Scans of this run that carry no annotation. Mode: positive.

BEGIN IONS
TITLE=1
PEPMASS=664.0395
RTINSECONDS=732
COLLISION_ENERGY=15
136.0615 13
200.9324 19
266.9426 13
296.9523 12
312.0478 12
314.9635 100
330.0585 18
334.0309 25
437.1506 20
450.0174 61
END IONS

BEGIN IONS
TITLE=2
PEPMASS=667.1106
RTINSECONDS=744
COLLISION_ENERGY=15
209.0541 30
278.0738 21
296.0847 39
328.0581 12
362.0432 26
394.0105 16
394.0204 18
409.0261 38
538.0691 73
667.1108 100
END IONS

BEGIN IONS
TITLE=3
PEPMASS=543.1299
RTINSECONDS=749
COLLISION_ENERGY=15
111.0561 2
116.0710 2
138.0556 3
140.0819 2
181.0603 2
226.1566 3
244.1027 3
363.7544 2
485.1078 2
543.1296 100
END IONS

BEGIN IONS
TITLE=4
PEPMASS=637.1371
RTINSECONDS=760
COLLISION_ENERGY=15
278.0739 34
362.0439 32
363.0475 37
364.0406 45
377.0556 27
378.0566 30
379.0515 65
507.0978 57
508.0927 76
637.1390 100
END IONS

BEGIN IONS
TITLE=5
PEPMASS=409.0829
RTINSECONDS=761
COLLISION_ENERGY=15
107.0612 8
113.0184 10
139.0327 10
153.0626 5
185.0379 43
186.0430 6
199.0693 5
231.0433 100
232.0412 8
232.0480 14
END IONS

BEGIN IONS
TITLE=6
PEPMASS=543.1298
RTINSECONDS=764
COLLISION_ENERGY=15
542.1483 1
543.1304 100
END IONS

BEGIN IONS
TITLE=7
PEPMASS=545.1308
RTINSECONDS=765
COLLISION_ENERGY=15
112.0851 3
204.0891 2
267.0476 2
323.1527 2
325.6730 2
357.1704 2
365.1070 2
484.1084 1
515.8737 1
545.1314 100
END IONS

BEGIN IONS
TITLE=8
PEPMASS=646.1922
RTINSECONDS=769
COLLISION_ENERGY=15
129.1027 11
136.0609 18
142.0268 100
199.0746 5
272.0286 5
376.0490 4
527.1539 44
528.1541 11
624.9464 6
629.0641 4
END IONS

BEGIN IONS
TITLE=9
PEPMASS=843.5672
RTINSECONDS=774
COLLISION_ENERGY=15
129.1021 55
167.1190 53
613.3001 61
674.0071 66
774.0256 55
786.1348 66
795.8021 53
819.1754 65
832.7863 100
838.0828 70
END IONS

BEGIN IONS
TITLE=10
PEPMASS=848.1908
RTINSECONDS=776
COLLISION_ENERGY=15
120.0801 64
726.9490 42
811.2831 61
828.6629 93
829.0137 99
830.1736 100
830.4382 51
833.8141 41
835.8907 42
844.0791 54
END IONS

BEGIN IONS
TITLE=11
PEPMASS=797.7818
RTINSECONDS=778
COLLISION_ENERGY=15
120.0799 100
129.1022 63
136.0783 65
267.1123 51
572.1044 39
643.1292 49
693.4979 39
721.3517 57
734.6129 39
762.1509 46
END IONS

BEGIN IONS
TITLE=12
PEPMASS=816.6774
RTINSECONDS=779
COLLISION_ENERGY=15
110.0704 69
141.0666 76
226.1179 86
630.3148 55
678.8529 53
686.3694 55
764.5594 100
778.9905 68
785.0480 54
791.4297 62
END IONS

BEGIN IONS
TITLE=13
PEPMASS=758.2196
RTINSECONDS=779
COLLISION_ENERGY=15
129.1004 9
147.0664 16
221.0845 29
266.9995 22
281.0500 100
282.0514 24
341.0151 30
341.0230 20
355.0714 14
415.0381 15
END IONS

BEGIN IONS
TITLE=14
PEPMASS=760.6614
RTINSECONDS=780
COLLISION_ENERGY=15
120.0808 37
129.1010 34
129.1052 33
267.0018 36
281.0454 32
281.0519 100
282.0514 72
341.0176 45
342.0138 42
432.0838 39
END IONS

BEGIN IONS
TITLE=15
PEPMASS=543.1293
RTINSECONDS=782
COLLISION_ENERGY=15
115.0867 6
118.0704 6
184.0759 5
217.1943 7
218.9840 6
329.6867 6
362.2441 9
454.9460 9
529.3821 8
543.1286 100
END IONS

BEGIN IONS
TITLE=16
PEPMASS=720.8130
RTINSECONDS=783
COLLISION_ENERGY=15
133.0619 57
136.0747 43
185.0932 100
314.1583 33
370.1697 42
507.7281 50
594.2625 33
701.5698 35
704.2869 41
712.3102 38
END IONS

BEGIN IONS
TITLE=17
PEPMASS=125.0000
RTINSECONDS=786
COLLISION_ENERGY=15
110.8896 18
125.0022 100
END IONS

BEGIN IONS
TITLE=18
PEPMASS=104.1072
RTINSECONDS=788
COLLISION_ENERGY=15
102.9047 25
104.1064 100
104.1108 82
END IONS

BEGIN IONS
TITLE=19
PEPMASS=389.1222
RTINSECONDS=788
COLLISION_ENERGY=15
104.1073 33
105.1106 3
146.9819 100
147.9836 2
184.0758 3
206.0552 95
207.0605 2
225.1201 3
225.1258 3
END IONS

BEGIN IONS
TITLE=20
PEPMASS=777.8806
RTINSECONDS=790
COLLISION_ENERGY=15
129.1018 36
142.1566 36
143.1173 28
171.8058 26
227.0665 100
316.1144 67
446.1915 30
690.6300 27
695.1154 30
773.4018 25
END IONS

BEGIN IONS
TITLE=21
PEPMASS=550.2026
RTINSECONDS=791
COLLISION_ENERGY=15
104.1068 21
124.9998 10
184.0736 100
185.0764 8
367.1302 4
367.1393 17
368.1447 2
END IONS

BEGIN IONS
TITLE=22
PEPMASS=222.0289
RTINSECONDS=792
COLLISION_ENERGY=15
104.1078 34
132.1015 91
152.0860 19
155.8903 100
156.1552 26
195.1486 28
197.0024 13
204.0879 24
208.1891 37
211.0207 96
END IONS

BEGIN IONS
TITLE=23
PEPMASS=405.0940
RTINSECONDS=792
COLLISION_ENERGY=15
104.1070 100
104.1346 3
105.1104 5
105.1147 4
162.9559 52
222.0300 99
223.0281 4
224.0278 5
348.1945 4
350.0187 6
END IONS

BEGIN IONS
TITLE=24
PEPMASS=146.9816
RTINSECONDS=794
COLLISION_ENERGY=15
106.0646 49
116.2418 42
130.0883 100
132.5224 58
137.3318 42
END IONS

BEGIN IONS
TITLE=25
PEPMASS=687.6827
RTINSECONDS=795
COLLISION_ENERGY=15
129.0990 51
129.1021 92
184.0710 77
207.0288 47
227.9056 47
260.2058 54
347.0862 54
365.1055 52
682.3359 82
687.6752 100
END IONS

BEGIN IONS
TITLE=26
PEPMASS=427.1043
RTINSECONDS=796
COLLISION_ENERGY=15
130.0516 8
136.0612 66
158.9501 35
166.9569 15
184.9661 79
185.9689 6
244.0390 100
245.0416 16
246.9238 8
350.0214 28
END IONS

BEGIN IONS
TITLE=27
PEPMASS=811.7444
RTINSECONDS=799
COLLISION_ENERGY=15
104.0604 20
112.0404 13
129.0647 18
129.1044 16
136.0779 15
171.1129 13
184.0726 15
379.0967 17
806.4119 18
811.7405 100
END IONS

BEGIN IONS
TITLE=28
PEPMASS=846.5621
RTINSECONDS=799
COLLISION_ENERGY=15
110.0702 100
551.2524 55
704.5845 54
749.2470 50
780.0849 66
802.0947 50
804.6906 71
830.1483 56
836.7042 76
846.5739 54
END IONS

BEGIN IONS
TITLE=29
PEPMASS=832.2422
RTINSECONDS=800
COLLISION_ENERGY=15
129.1037 29
147.0768 17
221.0837 51
266.9976 36
281.0459 22
281.0531 59
355.0699 100
356.0705 33
766.5076 16
783.5688 22
END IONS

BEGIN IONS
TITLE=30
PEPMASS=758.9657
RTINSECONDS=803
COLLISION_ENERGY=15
110.0720 15
129.1017 23
147.0637 13
147.0692 14
221.0837 34
227.0652 13
281.0507 100
282.0535 14
341.0149 28
341.0228 16
END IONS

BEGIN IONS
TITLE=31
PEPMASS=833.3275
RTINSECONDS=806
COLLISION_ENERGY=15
179.1043 44
221.0803 37
266.9976 39
281.0507 79
355.0688 100
356.0710 39
555.1599 42
782.1982 51
796.8876 41
804.5467 34
END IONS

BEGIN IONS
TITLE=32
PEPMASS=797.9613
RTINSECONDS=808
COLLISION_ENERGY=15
110.0706 92
120.0805 56
129.1012 81
226.1543 61
719.6664 54
730.9056 56
749.3246 65
764.1349 100
766.5888 55
789.1631 68
END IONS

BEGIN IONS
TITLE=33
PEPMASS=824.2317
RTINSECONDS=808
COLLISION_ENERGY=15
110.0713 98
129.1030 100
725.8901 54
748.5146 49
754.8737 42
760.3799 43
776.6266 47
793.0709 44
809.1045 56
822.5833 54
END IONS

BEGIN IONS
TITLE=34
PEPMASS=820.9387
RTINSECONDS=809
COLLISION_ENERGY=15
129.1024 90
667.3372 53
731.0111 52
750.2390 53
753.5773 62
768.7806 52
794.7495 92
801.1930 52
815.3900 67
818.5290 100
END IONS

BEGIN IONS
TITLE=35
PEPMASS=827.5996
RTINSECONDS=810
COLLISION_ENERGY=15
110.0715 51
129.1022 100
136.0776 51
546.9704 47
684.3591 46
687.9028 54
793.5716 46
814.3995 72
821.4158 47
824.6097 71
END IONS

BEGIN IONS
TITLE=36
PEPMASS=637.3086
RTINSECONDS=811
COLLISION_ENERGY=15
102.0871 18
116.8818 19
129.1018 100
213.0876 31
226.1203 19
259.7391 17
301.2404 21
329.7695 26
637.2994 22
637.3107 55
END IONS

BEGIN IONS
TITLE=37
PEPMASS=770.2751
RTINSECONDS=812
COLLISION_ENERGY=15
110.0716 5
129.1013 3
346.1100 4
550.1594 4
550.1722 22
551.1736 5
610.1913 5
670.2135 14
671.2179 4
770.2773 100
END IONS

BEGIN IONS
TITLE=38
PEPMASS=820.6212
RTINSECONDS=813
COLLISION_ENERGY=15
110.0704 86
129.1006 100
686.3696 50
726.8813 47
736.3514 68
776.2802 67
777.2365 89
789.7833 49
811.4646 56
817.4030 46
END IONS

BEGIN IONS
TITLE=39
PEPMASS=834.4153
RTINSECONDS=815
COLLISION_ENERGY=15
110.0718 94
130.0994 67
281.0486 100
356.0673 77
534.9936 74
718.5837 68
774.9289 86
783.8444 65
785.5389 81
807.5674 62
END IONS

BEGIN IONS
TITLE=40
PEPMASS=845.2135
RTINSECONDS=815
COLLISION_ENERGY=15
110.0699 36
110.0741 32
129.0665 31
129.1023 100
767.7302 60
790.4214 33
803.4349 49
817.9709 33
838.3231 31
840.2109 50
END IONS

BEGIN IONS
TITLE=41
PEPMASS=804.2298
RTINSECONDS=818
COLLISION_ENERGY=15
110.0712 100
129.1024 99
130.0494 47
627.7156 56
745.7617 45
752.3699 43
773.3856 43
776.9859 40
794.0537 44
804.2280 48
END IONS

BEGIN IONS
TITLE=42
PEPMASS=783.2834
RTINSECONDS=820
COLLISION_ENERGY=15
110.0714 100
129.1034 81
130.0494 36
136.0601 34
195.1145 24
197.1248 28
733.3073 23
738.2430 24
769.4994 35
779.3757 22
END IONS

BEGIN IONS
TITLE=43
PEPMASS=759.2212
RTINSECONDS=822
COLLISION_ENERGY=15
110.0715 39
129.1012 65
147.0676 42
207.0311 29
221.0827 53
281.0516 100
341.0155 46
415.0367 33
650.5421 33
743.2276 38
END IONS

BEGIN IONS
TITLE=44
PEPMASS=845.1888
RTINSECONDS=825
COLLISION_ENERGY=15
110.0703 81
110.0740 43
120.0802 57
129.1016 66
130.0499 100
806.8868 44
821.3842 59
830.7728 55
832.6462 54
840.9620 74
END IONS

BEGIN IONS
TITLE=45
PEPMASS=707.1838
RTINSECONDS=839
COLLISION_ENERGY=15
110.0719 1
516.3264 1
705.1918 1
707.1859 100
END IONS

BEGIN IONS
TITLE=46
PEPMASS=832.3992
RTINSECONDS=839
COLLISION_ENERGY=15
110.0717 39
129.1012 61
221.0858 28
267.0003 36
281.0529 57
355.0706 44
714.1045 31
741.3815 28
812.2418 27
832.4112 100
END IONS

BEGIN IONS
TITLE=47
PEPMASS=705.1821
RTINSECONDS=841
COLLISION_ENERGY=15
705.1827 100
END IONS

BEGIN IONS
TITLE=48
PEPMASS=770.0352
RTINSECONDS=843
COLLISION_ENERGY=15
110.0718 100
129.1019 69
169.1326 31
173.1280 24
235.1193 37
669.1195 28
694.4875 38
723.1902 30
725.2234 22
740.9283 33
END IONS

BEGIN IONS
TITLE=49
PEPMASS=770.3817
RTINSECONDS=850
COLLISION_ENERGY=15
110.0721 70
129.1032 100
130.0527 33
136.0769 67
656.6142 36
709.8521 32
742.3884 57
747.0746 69
762.6746 34
764.5970 32
END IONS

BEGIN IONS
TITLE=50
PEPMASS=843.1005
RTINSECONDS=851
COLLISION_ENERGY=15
110.0714 100
129.1016 93
130.0492 37
264.9258 37
479.4973 41
802.4790 35
830.4385 52
832.9075 44
837.4568 47
840.8448 95
END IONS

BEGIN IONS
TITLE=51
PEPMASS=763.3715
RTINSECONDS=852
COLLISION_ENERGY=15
110.0712 100
120.0819 71
129.1012 70
129.1051 51
130.0525 43
136.0752 76
143.1190 45
227.1032 45
630.7323 50
689.2067 53
END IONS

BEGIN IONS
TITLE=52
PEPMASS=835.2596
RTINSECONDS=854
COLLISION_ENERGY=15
110.0716 100
120.0813 69
129.1017 78
221.0832 64
281.0519 98
357.0657 46
774.6496 45
786.7845 50
816.7465 52
830.0432 60
END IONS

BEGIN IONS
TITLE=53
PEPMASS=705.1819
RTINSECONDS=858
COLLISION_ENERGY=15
703.0789 1
705.1818 100
END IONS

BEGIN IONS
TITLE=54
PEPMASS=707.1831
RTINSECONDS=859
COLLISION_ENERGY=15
120.0826 1
129.1022 3
637.3104 1
665.7181 1
669.0600 2
691.0109 2
699.9076 2
703.9616 1
705.2015 3
707.1836 100
END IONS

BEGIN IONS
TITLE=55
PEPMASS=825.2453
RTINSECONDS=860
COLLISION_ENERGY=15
110.0701 100
120.0826 65
129.1019 79
689.1980 61
746.6556 60
766.8822 57
785.9315 67
797.1821 59
800.9588 62
813.1656 56
END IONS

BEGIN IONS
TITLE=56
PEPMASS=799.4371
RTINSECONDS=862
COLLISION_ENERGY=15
110.0715 100
120.0780 38
129.1031 53
136.0752 64
226.1175 39
708.8585 46
750.8579 46
781.8505 67
790.8409 72
796.8141 38
END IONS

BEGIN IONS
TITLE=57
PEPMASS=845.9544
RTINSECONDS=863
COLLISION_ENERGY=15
110.0716 100
119.0492 68
120.0805 49
129.1039 76
173.1264 52
678.3206 51
769.0714 50
787.2473 92
792.0745 56
808.7216 53
END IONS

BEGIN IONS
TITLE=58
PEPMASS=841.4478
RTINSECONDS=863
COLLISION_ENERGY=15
110.0725 89
120.0816 56
129.1001 74
129.1059 72
693.9244 64
753.3878 58
755.4635 65
790.6588 65
806.3004 61
838.2008 100
END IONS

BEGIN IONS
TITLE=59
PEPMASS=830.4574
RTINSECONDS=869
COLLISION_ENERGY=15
110.0709 37
129.1019 74
136.0748 29
221.0812 35
281.0473 35
281.0549 29
355.0705 100
356.0698 29
757.3845 27
828.5543 31
END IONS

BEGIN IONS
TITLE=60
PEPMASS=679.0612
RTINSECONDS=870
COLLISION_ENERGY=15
103.8814 31
129.1035 100
135.0962 31
182.1565 34
226.1151 32
240.1026 43
250.9146 36
310.0771 32
489.9130 40
653.1392 37
END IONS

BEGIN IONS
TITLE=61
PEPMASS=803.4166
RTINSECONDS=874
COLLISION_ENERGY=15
110.0717 92
129.1026 100
136.0352 72
152.9431 77
217.2679 73
681.3384 71
683.8625 74
722.7206 68
728.5358 67
767.4061 75
END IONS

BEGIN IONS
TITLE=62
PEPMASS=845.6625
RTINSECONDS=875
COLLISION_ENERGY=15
110.0716 100
120.0824 66
129.0995 73
136.0774 88
719.8606 68
803.1913 73
805.5800 97
807.0428 79
828.6386 85
830.8000 90
END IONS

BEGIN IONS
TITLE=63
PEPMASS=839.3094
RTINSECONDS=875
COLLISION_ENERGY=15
120.0813 58
129.1049 66
136.0755 96
571.0731 53
697.2634 70
755.1627 100
812.6946 54
830.3221 58
830.5626 72
833.9537 59
END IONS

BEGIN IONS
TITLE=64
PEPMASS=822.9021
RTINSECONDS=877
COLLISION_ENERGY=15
110.0713 55
120.0811 68
129.1037 77
136.0753 100
562.6025 45
690.7678 44
761.8932 59
794.8231 48
810.7390 53
811.4225 58
END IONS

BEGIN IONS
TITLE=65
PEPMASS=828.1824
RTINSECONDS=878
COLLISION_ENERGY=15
110.0713 100
129.1015 85
714.3667 53
745.9835 48
773.0881 54
783.6641 42
792.5045 41
807.8103 50
820.1169 47
825.5463 56
END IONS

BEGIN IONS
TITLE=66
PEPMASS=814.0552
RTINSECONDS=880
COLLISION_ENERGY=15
110.0723 100
120.0816 84
720.8014 57
764.1931 67
783.2564 90
793.9273 68
797.3799 70
806.1074 72
810.6249 64
812.4990 61
END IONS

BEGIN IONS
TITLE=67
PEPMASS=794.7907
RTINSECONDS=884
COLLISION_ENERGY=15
110.0715 86
136.0748 72
556.4737 93
694.3658 60
723.4659 57
735.5148 65
740.8927 63
770.4583 85
777.3895 100
786.0053 66
END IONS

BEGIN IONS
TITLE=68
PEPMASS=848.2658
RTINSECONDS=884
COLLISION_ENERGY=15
120.0807 41
129.1029 100
527.1589 52
765.4050 41
779.8898 44
791.2470 57
814.4979 42
840.3929 48
842.2906 46
846.2050 57
END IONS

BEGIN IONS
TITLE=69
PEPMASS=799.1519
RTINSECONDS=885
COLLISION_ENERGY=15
110.0715 71
120.0799 37
129.1016 83
136.0759 41
169.0943 53
488.2577 36
683.1486 42
773.9321 43
774.2359 36
794.1628 100
END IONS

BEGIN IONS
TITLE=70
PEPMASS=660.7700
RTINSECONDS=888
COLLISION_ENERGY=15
100.0880 24
129.1015 100
130.0245 24
152.1422 22
154.8526 26
157.9844 27
345.9898 26
437.1529 24
439.2056 19
551.3193 24
END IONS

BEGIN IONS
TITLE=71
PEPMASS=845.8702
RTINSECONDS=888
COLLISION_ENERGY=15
110.0710 48
120.0821 82
129.1030 100
801.1859 54
801.4235 51
812.6027 72
813.6735 49
816.9666 48
823.4225 48
840.7238 54
END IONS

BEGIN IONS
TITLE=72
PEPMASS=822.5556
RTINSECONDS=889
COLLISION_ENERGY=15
110.0705 90
120.0826 85
129.1008 99
159.0905 67
226.1196 100
699.0783 71
795.2358 66
802.4019 74
812.3185 79
820.1798 72
END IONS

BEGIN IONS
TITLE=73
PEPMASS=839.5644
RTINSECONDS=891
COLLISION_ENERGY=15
105.8607 59
129.1027 44
193.1632 39
317.1459 49
778.6639 100
794.2547 57
804.4606 58
811.1006 48
822.7818 70
824.2984 40
END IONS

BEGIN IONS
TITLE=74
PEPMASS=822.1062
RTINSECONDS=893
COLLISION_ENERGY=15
110.0710 64
120.0815 49
129.1020 100
136.0741 41
562.8785 42
770.0436 44
790.0364 69
805.2143 60
810.9462 38
819.9119 44
END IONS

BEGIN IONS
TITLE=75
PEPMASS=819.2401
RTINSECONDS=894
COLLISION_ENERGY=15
102.0571 64
110.0722 78
129.1018 83
136.0760 67
712.9448 63
763.4014 92
774.0417 51
803.6082 100
812.0171 77
816.0780 48
END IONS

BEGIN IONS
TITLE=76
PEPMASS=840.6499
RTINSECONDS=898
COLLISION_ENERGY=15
120.0799 61
129.1028 91
464.5084 55
656.5436 100
740.4125 55
776.6466 62
792.2925 43
794.2715 48
807.7455 45
832.4410 64
END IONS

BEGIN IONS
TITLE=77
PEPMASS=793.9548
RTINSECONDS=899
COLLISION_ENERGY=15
101.0707 66
129.1012 100
136.0780 89
656.0189 71
705.7591 76
710.3937 53
719.3923 68
748.1980 53
768.0347 62
783.2017 51
END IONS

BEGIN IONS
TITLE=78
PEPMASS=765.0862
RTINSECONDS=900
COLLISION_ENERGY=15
103.1143 22
128.9512 24
129.1030 30
136.0757 25
147.1158 25
150.1877 57
168.1396 20
282.3409 21
612.3845 24
765.0768 100
END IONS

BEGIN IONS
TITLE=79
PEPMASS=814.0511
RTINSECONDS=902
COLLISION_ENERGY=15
110.0719 54
120.0813 69
129.1024 100
534.7414 64
612.9608 52
644.8484 42
791.0889 64
798.9443 53
804.2795 51
810.8168 43
END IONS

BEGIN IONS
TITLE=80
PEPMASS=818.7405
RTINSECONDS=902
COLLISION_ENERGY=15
120.0812 78
129.1034 100
624.0214 70
637.0907 57
739.3845 85
781.5105 64
800.2300 67
810.0115 73
810.8857 65
818.7524 73
END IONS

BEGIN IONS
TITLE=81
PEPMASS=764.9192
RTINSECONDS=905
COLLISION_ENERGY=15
120.0794 54
129.1031 90
389.1752 43
398.0451 54
620.7545 89
749.6237 50
750.2136 55
756.8492 44
763.2667 69
764.9237 100
END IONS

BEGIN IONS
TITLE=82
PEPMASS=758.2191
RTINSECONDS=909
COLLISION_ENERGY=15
147.0665 31
207.0309 13
221.0843 31
266.9992 12
281.0510 100
282.0524 28
326.9665 22
341.0180 56
355.0728 15
503.1051 11
END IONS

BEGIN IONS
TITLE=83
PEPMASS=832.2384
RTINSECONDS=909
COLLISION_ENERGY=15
129.1039 9
147.0638 13
221.0840 46
266.9996 34
281.0511 79
282.0511 22
341.0179 29
355.0695 100
356.0705 29
415.0327 9
END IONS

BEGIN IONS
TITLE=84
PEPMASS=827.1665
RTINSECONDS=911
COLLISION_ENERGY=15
120.0838 41
129.1022 100
136.0776 38
155.0838 29
762.3442 33
772.6460 39
824.7639 32
825.5743 35
827.1559 30
827.1694 49
END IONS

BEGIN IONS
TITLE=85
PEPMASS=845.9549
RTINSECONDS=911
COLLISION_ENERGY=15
129.1037 91
662.1655 69
708.9134 64
733.4632 56
766.4233 74
803.0426 100
824.8182 57
826.5330 72
828.5461 64
833.3798 65
END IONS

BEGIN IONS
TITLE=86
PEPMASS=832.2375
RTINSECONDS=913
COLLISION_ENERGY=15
147.0663 23
207.0319 22
221.0850 58
266.9959 17
267.0015 19
281.0509 86
326.9626 16
341.0162 34
355.0697 100
356.0697 41
END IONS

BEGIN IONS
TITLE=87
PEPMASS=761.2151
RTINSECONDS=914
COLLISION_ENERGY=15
147.0659 62
221.0814 27
281.0496 100
281.0559 36
282.0482 56
282.0580 32
283.0478 93
326.9648 33
341.0187 50
343.0130 43
END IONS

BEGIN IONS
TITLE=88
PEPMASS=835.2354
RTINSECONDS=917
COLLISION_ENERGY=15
147.0664 37
221.0841 83
281.0519 100
282.0508 48
283.0500 51
341.0153 33
355.0679 88
356.0711 59
357.0692 91
358.0694 39
END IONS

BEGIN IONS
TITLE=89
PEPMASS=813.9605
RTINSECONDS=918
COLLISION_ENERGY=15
129.1026 100
602.3950 56
627.5612 41
714.8106 48
720.3855 57
764.5323 56
765.0944 42
765.5125 45
778.0633 52
809.6228 37
END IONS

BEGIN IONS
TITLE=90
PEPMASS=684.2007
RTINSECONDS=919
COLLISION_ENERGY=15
207.0324 46
221.0836 36
266.9985 36
281.0473 18
341.0157 100
342.0154 32
343.0145 19
355.0687 43
429.0853 43
430.0865 20
END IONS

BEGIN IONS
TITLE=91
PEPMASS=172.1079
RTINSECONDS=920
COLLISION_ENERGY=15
120.0784 94
126.1011 79
128.0607 54
130.1007 68
138.9527 65
148.0613 58
148.0734 58
157.0414 100
157.0639 58
172.1104 90
END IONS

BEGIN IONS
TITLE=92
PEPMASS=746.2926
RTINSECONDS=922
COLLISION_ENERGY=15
125.8643 63
129.1005 81
131.9781 100
141.1031 57
171.1106 45
240.1342 54
586.8233 45
686.3757 57
702.1111 48
714.3920 47
END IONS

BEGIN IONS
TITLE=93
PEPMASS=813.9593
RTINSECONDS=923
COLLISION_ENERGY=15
120.0801 36
129.1016 100
281.0484 38
630.3555 32
665.1440 41
748.4869 37
772.6736 76
772.7988 30
775.3235 40
787.9483 49
END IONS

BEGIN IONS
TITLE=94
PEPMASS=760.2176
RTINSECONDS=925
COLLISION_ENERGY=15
147.0647 31
207.0324 20
221.0833 24
281.0508 100
282.0494 35
283.0484 38
326.9641 17
341.0162 25
342.0171 29
343.0176 23
END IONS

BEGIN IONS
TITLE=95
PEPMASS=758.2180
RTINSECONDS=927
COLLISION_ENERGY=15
147.0658 27
207.0322 20
221.0842 31
281.0507 100
282.0506 26
326.9650 15
341.0164 44
355.0687 17
415.0365 14
503.1057 14
END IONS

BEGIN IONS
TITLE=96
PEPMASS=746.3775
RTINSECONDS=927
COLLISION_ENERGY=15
209.0915 94
432.9155 62
569.1082 74
583.1507 100
595.3587 64
636.1733 57
686.7052 56
708.9547 60
717.6480 57
718.5036 80
END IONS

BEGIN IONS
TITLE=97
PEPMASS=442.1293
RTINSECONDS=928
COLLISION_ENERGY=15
201.0085 31
223.0543 20
260.1697 21
328.7062 32
355.0539 41
355.0620 100
356.0670 25
357.0521 34
384.9504 21
402.9848 20
END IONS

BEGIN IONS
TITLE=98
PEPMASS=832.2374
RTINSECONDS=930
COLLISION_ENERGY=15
147.0658 15
207.0326 19
221.0841 48
266.9981 34
281.0508 81
282.0522 17
341.0159 28
355.0694 100
356.0701 35
357.0681 18
END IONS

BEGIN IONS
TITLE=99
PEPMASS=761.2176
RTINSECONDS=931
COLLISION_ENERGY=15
147.0663 52
221.0834 20
281.0501 100
282.0515 70
283.0497 85
341.0111 18
341.0201 25
342.0183 23
343.0176 30
417.0335 21
END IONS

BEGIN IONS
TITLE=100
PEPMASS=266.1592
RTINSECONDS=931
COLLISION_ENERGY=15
104.1082 47
132.0673 5
178.9636 7
179.0636 4
210.1838 7
222.9312 4
225.0351 4
250.9612 4
252.9568 4
266.1605 100
END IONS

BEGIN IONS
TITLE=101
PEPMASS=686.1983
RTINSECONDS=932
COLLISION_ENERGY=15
207.0341 51
208.0340 34
221.0839 74
222.0849 50
341.0157 87
342.0137 36
342.0232 37
343.0165 100
429.0914 40
431.0837 64
END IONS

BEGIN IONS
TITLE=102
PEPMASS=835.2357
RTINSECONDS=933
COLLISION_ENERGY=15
147.0653 40
207.0328 38
221.0843 70
266.9989 37
281.0500 100
282.0512 54
283.0489 55
355.0687 100
356.0701 84
357.0664 98
END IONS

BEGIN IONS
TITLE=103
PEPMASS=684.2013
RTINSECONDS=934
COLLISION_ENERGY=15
147.0658 25
207.0322 35
221.0845 40
267.0000 34
281.0494 22
341.0169 100
342.0168 27
343.0140 15
355.0703 29
429.0866 39
END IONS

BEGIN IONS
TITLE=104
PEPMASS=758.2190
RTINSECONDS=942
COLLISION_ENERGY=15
147.0658 29
207.0320 25
221.0848 30
281.0508 100
282.0513 24
283.0471 15
326.9650 15
341.0168 40
355.0685 16
415.0347 15
END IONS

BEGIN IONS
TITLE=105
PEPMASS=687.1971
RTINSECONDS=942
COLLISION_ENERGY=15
126.0860 87
147.0668 45
207.0331 34
221.0842 37
268.9980 38
341.0180 74
342.0189 32
343.0127 100
355.0663 33
431.0782 58
END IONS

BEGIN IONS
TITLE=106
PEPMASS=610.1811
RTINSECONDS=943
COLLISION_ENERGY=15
147.0659 23
221.0853 36
231.0408 19
266.9984 72
281.0526 44
294.9120 27
355.0682 100
356.0700 27
357.0708 15
400.9810 19
END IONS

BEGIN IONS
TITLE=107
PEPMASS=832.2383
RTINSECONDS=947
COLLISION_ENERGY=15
147.0657 19
207.0328 18
221.0841 53
266.9990 26
281.0508 69
282.0493 17
341.0153 17
355.0684 100
356.0695 33
357.0702 14
END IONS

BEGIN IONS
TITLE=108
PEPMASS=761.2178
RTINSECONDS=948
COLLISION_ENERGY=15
147.0661 47
207.0326 32
221.0842 33
281.0507 100
282.0507 80
283.0430 28
283.0512 71
341.0144 33
342.0156 32
343.0199 22
END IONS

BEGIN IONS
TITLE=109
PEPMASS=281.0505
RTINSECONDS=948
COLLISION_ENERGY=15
191.0019 40
191.9997 22
202.0505 21
202.9056 23
205.0195 22
248.9872 100
249.9899 28
250.9668 27
265.0211 42
281.0505 33
END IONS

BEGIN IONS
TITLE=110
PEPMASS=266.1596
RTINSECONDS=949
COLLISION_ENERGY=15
104.1060 79
105.0720 31
129.0727 37
136.0683 67
139.1215 32
207.8990 100
247.1595 55
248.9876 49
250.9708 42
266.1579 90
END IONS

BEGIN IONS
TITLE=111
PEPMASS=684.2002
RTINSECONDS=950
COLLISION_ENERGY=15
147.0656 26
207.0322 39
221.0839 44
266.9976 33
281.0516 26
341.0171 100
342.0181 31
343.0136 23
355.0692 41
429.0865 47
END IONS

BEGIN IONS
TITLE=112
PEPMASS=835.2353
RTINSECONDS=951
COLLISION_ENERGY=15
221.0850 78
267.9970 25
281.0485 75
282.0511 33
283.0480 58
355.0680 79
356.0702 62
357.0657 100
537.4868 24
563.5005 39
END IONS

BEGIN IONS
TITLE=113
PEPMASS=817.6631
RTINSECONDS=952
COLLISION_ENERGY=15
208.8849 7
311.2534 7
521.4547 20
547.4562 16
547.4722 17
547.4803 7
549.4870 59
561.4915 12
575.5042 6
817.6616 100
END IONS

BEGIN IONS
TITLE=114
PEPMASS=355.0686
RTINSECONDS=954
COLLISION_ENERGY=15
172.0294 23
222.9354 21
250.9668 89
252.9684 16
266.9979 100
267.9971 20
269.0025 13
293.7047 34
324.9902 20
355.0691 13
END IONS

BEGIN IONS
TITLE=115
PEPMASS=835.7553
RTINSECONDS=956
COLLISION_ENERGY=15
222.0844 40
268.9970 39
281.0511 66
283.0475 57
356.0688 42
357.0663 100
358.0702 36
537.4839 49
563.5042 78
565.5139 64
END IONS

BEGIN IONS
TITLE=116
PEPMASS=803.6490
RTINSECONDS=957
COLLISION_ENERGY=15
135.1180 20
227.1967 17
251.9725 16
535.4656 47
551.0563 20
561.4785 23
659.9204 26
721.3694 22
803.6378 100
803.6559 95
END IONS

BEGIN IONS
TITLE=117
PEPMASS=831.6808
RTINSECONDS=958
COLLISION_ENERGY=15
147.0658 15
207.0333 17
221.0846 45
266.9992 25
281.0507 66
326.9652 16
341.0170 26
355.0697 100
356.0699 28
831.6819 18
END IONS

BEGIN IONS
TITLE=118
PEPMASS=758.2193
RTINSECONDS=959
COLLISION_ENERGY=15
147.0660 27
207.0320 22
221.0837 26
281.0507 100
282.0509 33
326.9647 22
341.0176 44
342.0181 15
355.0690 18
415.0341 17
END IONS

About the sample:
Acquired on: Waters SYNAPT G2-S
